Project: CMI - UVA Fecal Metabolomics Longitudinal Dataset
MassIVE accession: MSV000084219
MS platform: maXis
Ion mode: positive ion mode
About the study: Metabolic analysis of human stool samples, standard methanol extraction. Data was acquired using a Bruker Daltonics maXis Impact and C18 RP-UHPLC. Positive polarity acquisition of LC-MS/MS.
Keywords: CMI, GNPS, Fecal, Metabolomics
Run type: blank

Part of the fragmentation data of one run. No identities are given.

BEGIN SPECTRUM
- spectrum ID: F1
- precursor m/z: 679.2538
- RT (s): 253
mz,norm. int.
197.0115,14
337.1044,36
338.1239,15
365.0780,9
365.1377,100
366.1411,32
409.0454,11
409.1585,10
439.0993,12
478.9382,10
END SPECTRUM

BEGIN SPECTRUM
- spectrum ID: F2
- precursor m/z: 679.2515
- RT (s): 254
mz,norm. int.
100.9888,9
105.0374,17
197.0125,12
337.1074,55
365.0521,11
365.1363,100
366.1368,16
525.1082,9
588.4452,9
599.0526,11
END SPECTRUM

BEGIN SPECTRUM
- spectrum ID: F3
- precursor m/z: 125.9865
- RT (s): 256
mz,norm. int.
78.9827,9
79.0541,10
84.9600,100
104.0211,12
110.9689,14
116.0397,10
END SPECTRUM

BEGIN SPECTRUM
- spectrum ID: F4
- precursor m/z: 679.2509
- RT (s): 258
mz,norm. int.
113.0561,2
335.2223,2
337.1061,56
338.1098,12
365.1392,100
366.1413,21
367.1605,2
409.1684,2
546.9726,2
584.9955,2
END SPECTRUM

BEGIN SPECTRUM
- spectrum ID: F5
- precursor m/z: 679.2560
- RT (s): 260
mz,norm. int.
99.0461,9
111.0447,10
220.8773,9
250.9117,10
337.1133,25
338.1080,14
365.1372,100
366.1419,23
424.9188,11
439.0324,10
END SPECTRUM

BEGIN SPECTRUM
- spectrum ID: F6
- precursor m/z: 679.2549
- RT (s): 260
mz,norm. int.
166.8794,11
212.8455,12
219.0108,9
304.0748,12
337.1018,56
338.1143,18
362.1784,9
365.0405,10
365.1361,100
420.1134,10
END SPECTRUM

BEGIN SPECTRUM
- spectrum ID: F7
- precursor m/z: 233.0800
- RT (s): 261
mz,norm. int.
81.0692,8
132.8938,8
150.9449,8
163.8926,10
165.0092,13
184.0137,8
212.0297,11
215.0193,9
223.0494,10
233.0789,100
END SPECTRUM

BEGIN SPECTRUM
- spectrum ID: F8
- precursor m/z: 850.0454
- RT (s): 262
mz,norm. int.
256.9689,14
291.0453,9
299.9295,11
331.0220,9
350.9051,12
389.0940,11
507.1198,9
675.9866,9
807.9990,100
809.0110,11
END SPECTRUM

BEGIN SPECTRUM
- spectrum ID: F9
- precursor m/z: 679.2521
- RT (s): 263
mz,norm. int.
97.0718,8
135.1228,7
184.9435,11
298.9732,8
337.1081,64
365.1351,100
366.1387,20
371.1893,11
381.0012,8
426.3829,10
END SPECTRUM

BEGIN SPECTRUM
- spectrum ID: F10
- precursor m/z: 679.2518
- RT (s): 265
mz,norm. int.
135.0158,13
190.0410,11
244.8408,14
287.9800,13
311.0801,12
337.1044,51
365.1360,100
366.1383,32
367.1382,14
370.9520,14
END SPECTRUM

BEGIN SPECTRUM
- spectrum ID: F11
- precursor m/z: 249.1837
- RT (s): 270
mz,norm. int.
137.0924,8
176.0285,9
178.9647,7
184.0877,8
193.1271,9
195.1144,8
207.1396,11
225.0439,7
246.9711,7
249.1844,100
END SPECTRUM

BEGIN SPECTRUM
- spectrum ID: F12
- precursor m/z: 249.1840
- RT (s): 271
mz,norm. int.
85.0651,9
111.0641,13
125.0946,10
128.9931,10
185.0830,9
191.0725,20
203.9443,10
215.0298,15
230.9261,10
249.1838,100
END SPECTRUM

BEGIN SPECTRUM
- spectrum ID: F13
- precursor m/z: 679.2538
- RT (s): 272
mz,norm. int.
214.9390,9
251.1258,9
265.9480,10
337.1082,60
365.1383,100
366.1402,38
366.9668,11
441.1806,10
516.8699,15
652.0510,14
END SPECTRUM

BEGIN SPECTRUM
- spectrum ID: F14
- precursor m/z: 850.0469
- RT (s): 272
mz,norm. int.
141.0261,18
151.9911,20
372.9745,18
407.0543,17
440.9757,20
543.0392,16
655.9658,18
675.9965,29
808.0033,100
850.0363,21
END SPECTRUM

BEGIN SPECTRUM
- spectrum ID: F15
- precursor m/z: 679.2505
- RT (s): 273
mz,norm. int.
97.0616,11
267.1076,11
337.1044,27
338.1107,17
340.8854,13
365.1353,100
366.1385,37
367.1404,20
377.1976,13
419.0605,15
END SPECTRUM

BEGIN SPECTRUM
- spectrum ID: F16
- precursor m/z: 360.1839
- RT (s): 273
mz,norm. int.
105.0334,100
163.0736,76
193.1231,17
222.9948,19
247.0925,20
256.9611,18
276.2007,20
287.0735,17
294.9460,17
353.0240,19
END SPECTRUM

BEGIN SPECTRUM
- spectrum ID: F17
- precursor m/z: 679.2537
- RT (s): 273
mz,norm. int.
107.0858,11
114.9694,10
197.0495,15
280.7276,17
309.7433,11
337.1092,60
339.9310,10
365.1328,100
367.1499,16
640.1109,11
END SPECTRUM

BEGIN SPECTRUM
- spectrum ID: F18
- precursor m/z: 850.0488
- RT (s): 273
mz,norm. int.
131.0839,17
173.9737,17
175.9882,18
228.9117,21
313.1047,16
324.9816,18
652.0592,14
675.9818,18
808.0003,100
809.0056,14
END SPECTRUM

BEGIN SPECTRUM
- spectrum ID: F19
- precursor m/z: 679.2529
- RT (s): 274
mz,norm. int.
245.9904,13
253.1020,15
337.1073,66
365.1364,100
366.1352,13
391.2134,13
397.9535,14
483.1852,14
497.0780,13
521.2596,13
END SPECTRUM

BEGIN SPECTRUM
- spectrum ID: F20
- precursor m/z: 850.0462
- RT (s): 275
mz,norm. int.
175.9874,17
349.1064,12
477.9579,13
532.9158,10
543.9581,10
563.9648,12
695.9831,16
807.8528,10
808.0001,100
809.0010,15
END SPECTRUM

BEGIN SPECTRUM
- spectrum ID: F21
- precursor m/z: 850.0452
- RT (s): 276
mz,norm. int.
92.0283,10
225.9318,14
228.9125,16
339.2467,10
388.9887,10
431.9448,13
563.9763,10
808.0001,100
808.9811,27
809.0285,14
END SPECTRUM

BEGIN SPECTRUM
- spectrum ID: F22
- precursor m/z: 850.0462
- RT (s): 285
mz,norm. int.
181.0569,8
189.0260,10
245.9348,10
246.9242,8
285.2443,10
288.0070,8
480.8320,11
737.9134,9
807.9974,100
809.0128,20
END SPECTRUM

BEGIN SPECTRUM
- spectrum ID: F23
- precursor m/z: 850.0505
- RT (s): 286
mz,norm. int.
563.9827,12
586.9948,13
642.8047,12
675.9819,12
694.0064,15
715.7296,12
808.0042,100
809.0039,11
811.0078,11
850.0550,32
END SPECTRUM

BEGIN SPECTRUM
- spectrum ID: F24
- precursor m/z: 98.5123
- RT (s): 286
mz,norm. int.
87.0053,100
94.0284,13
96.0089,41
END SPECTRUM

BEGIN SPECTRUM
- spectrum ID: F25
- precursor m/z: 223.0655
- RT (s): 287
mz,norm. int.
131.0039,33
132.8905,44
163.1013,36
182.9516,50
191.0000,67
207.0323,62
209.0158,92
210.0131,41
210.0299,38
223.0643,100
END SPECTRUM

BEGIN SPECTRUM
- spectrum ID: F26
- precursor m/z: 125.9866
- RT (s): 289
mz,norm. int.
84.9590,100
97.0310,12
97.9896,11
102.0109,13
102.9675,28
104.0255,13
108.0443,10
109.0320,14
113.0262,14
116.9716,9
END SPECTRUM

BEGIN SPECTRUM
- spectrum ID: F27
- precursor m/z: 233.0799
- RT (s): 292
mz,norm. int.
101.9509,8
105.0351,21
122.9999,8
159.0479,13
165.9989,7
179.0959,7
188.9729,7
191.0261,8
197.0095,7
233.0802,100
END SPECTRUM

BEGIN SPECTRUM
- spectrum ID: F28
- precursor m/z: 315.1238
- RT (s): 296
mz,norm. int.
81.0325,2
105.0342,25
106.0415,2
131.0033,2
149.0608,100
149.1314,2
150.0646,11
161.0945,3
230.0309,2
266.8696,3
END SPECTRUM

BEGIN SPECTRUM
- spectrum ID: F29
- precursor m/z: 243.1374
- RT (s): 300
mz,norm. int.
84.9547,11
93.0682,8
150.1380,6
159.9699,9
174.9540,6
182.0865,8
212.9872,6
229.9433,7
239.9862,6
243.1390,100
END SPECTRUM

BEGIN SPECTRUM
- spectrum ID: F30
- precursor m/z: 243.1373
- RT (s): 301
mz,norm. int.
97.9673,6
145.0176,6
173.0153,6
175.0145,7
177.9836,6
205.2030,7
212.0271,10
227.9361,6
233.0314,6
243.1366,100
END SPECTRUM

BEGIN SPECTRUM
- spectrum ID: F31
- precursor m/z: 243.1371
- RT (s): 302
mz,norm. int.
105.0713,10
120.0444,11
121.1031,12
143.0014,8
143.0882,8
146.9386,10
155.1038,9
214.9375,9
236.9952,8
243.1344,100
END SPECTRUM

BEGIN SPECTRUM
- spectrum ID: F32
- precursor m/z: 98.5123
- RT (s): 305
mz,norm. int.
76.0174,17
80.8678,12
82.9985,10
87.0044,100
96.0092,44
END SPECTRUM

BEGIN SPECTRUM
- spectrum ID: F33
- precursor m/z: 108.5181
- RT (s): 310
mz,norm. int.
78.0017,25
86.0054,18
87.0040,18
96.0088,100
100.9558,7
END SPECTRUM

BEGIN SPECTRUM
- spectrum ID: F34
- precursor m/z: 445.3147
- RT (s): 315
mz,norm. int.
160.9881,10
197.0111,14
205.0620,10
225.0729,10
227.0394,17
257.0687,10
327.1823,10
399.0866,14
407.0549,21
445.3146,100
END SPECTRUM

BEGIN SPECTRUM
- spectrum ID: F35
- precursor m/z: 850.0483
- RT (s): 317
mz,norm. int.
193.0816,16
227.9282,23
256.9701,17
302.9453,14
317.9361,18
407.0656,19
563.9600,15
697.0308,16
808.0081,100
809.0095,17
END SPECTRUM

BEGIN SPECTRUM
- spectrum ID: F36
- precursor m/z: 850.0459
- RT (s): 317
mz,norm. int.
104.9753,15
245.9401,34
247.9366,14
248.9176,13
340.9321,16
435.7606,13
788.5336,13
808.0067,100
809.0089,42
850.0493,13
END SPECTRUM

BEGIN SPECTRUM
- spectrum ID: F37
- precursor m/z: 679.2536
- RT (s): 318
mz,norm. int.
241.2544,14
301.9603,18
337.1059,89
338.1083,32
349.1519,15
365.1379,100
366.1420,18
368.2718,15
372.1613,21
579.0460,15
END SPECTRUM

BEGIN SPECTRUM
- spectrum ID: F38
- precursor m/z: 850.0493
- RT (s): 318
mz,norm. int.
153.0096,11
210.9615,11
266.9359,10
283.1239,12
345.8894,11
350.9218,14
655.9883,24
675.9818,21
807.9943,100
808.9965,21
END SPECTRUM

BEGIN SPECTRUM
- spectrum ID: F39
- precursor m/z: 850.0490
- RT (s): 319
mz,norm. int.
216.0951,14
233.9106,15
245.9362,25
349.7995,12
417.9557,14
675.9969,15
702.2242,14
808.0001,100
846.5203,21
850.0489,30
END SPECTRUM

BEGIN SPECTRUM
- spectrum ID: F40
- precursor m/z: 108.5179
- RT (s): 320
mz,norm. int.
78.0012,10
81.8743,9
82.9976,7
87.0037,100
93.0257,14
94.0120,11
95.0136,10
96.0098,64
98.0083,7
105.0201,9
END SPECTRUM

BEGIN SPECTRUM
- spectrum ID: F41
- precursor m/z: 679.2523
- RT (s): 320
mz,norm. int.
97.0640,13
197.9759,17
266.1109,12
337.1092,100
338.1110,33
365.1366,73
366.1402,24
409.1755,14
509.1231,16
642.1647,16
END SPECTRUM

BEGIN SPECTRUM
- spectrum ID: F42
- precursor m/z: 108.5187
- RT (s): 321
mz,norm. int.
87.0056,100
90.9055,16
95.0115,8
95.9313,7
96.0093,78
106.0173,17
106.0391,15
END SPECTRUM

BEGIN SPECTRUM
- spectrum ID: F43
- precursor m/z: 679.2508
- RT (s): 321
mz,norm. int.
337.1012,67
365.1402,100
365.2078,21
366.1078,19
366.1415,22
368.8599,20
429.1803,19
460.9688,20
652.0106,20
658.1069,18
END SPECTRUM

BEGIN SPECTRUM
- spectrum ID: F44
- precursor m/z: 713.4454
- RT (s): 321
mz,norm. int.
109.0667,5
198.0416,5
243.1097,6
287.1462,10
290.9512,6
336.2137,5
337.1004,7
419.9280,8
544.0352,5
713.4490,100
END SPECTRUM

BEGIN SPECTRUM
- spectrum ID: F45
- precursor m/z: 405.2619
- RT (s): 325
mz,norm. int.
128.9859,6
163.0724,8
199.0245,7
221.0898,6
228.9796,6
306.0859,6
307.0381,6
313.0292,6
334.0513,8
405.2627,100
END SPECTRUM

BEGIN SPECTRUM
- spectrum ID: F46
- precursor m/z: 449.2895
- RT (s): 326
mz,norm. int.
135.0018,10
149.0600,9
167.0457,9
187.9520,11
188.8507,12
245.0003,10
337.1044,25
359.0594,9
390.0057,10
449.2918,100
END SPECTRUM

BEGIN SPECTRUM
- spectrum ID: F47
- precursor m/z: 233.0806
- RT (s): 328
mz,norm. int.
132.9690,12
149.9439,12
163.0329,10
176.0296,10
179.0209,13
209.0416,10
210.1384,13
210.9404,10
223.0677,13
233.0816,100
END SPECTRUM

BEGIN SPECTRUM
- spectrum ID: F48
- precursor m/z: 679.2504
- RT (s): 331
mz,norm. int.
165.0943,11
178.9953,10
196.9204,9
323.2251,8
337.1058,61
365.1400,100
367.1199,9
367.2719,10
435.4232,11
437.1003,12
END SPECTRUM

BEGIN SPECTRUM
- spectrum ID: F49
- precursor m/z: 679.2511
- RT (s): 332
mz,norm. int.
98.9763,10
116.9236,11
176.9401,10
211.0992,10
334.2174,13
337.1096,30
365.1360,100
366.3186,11
580.8564,13
647.6714,11
END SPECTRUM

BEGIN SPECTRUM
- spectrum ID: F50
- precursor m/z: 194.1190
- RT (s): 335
mz,norm. int.
85.1011,11
135.0423,27
135.9299,12
139.9897,20
154.0170,13
165.0166,12
170.9833,11
177.0203,15
181.0635,13
194.1209,100
END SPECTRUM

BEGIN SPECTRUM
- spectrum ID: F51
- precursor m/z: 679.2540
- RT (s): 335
mz,norm. int.
85.1030,15
125.0036,14
337.1053,34
338.1147,17
339.1272,15
365.1392,100
366.1364,26
389.2580,14
425.0774,14
675.3610,18
END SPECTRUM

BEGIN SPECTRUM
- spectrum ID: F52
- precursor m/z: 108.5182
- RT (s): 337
mz,norm. int.
77.9973,22
86.0074,9
87.0048,100
96.0105,57
98.0187,9
END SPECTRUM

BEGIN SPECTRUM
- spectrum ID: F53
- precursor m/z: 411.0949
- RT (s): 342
mz,norm. int.
123.0397,11
123.0836,10
129.0893,11
233.0379,15
242.0062,11
257.0412,12
267.0225,13
283.0877,12
337.2122,16
411.0976,100
END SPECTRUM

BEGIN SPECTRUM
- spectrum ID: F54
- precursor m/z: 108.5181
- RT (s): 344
mz,norm. int.
76.0170,12
79.0175,15
86.0058,13
87.0048,100
95.0099,27
96.0096,62
97.0103,12
99.9501,8
105.0379,9
106.0131,13
END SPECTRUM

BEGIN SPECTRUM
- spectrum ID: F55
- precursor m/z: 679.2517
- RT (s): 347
mz,norm. int.
157.0178,24
204.0098,13
325.0803,17
337.1060,81
365.1362,100
367.1490,15
367.1880,14
373.0206,13
436.7948,13
478.5611,15
END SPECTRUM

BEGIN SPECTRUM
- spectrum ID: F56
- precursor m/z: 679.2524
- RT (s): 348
mz,norm. int.
133.0861,12
282.0327,12
333.2056,12
337.0981,12
338.2708,12
365.1414,100
368.8904,13
502.9144,14
580.8784,12
610.9493,12
END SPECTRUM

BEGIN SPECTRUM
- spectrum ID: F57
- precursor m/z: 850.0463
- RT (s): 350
mz,norm. int.
101.9922,18
163.0282,20
236.9589,14
319.9403,21
376.6808,15
519.1858,16
530.4834,18
675.9935,43
758.1121,15
807.9973,100
END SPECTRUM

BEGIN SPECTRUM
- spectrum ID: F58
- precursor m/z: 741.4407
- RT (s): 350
mz,norm. int.
123.0801,4
184.1140,5
234.1961,4
337.1097,4
422.2881,5
424.9530,4
443.3539,4
737.4698,7
737.5238,6
741.4423,100
END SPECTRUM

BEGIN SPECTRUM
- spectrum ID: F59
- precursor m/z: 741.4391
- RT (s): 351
mz,norm. int.
106.0367,6
148.0841,7
227.0927,10
232.0962,6
266.8483,7
337.1036,7
396.1748,6
461.1392,6
602.8973,8
741.4406,100
END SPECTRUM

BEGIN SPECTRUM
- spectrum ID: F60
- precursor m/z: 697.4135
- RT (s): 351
mz,norm. int.
227.1314,4
299.2057,5
299.7553,5
396.1066,4
419.2007,4
531.5120,5
624.3148,5
666.5416,5
694.4639,7
697.4152,100
END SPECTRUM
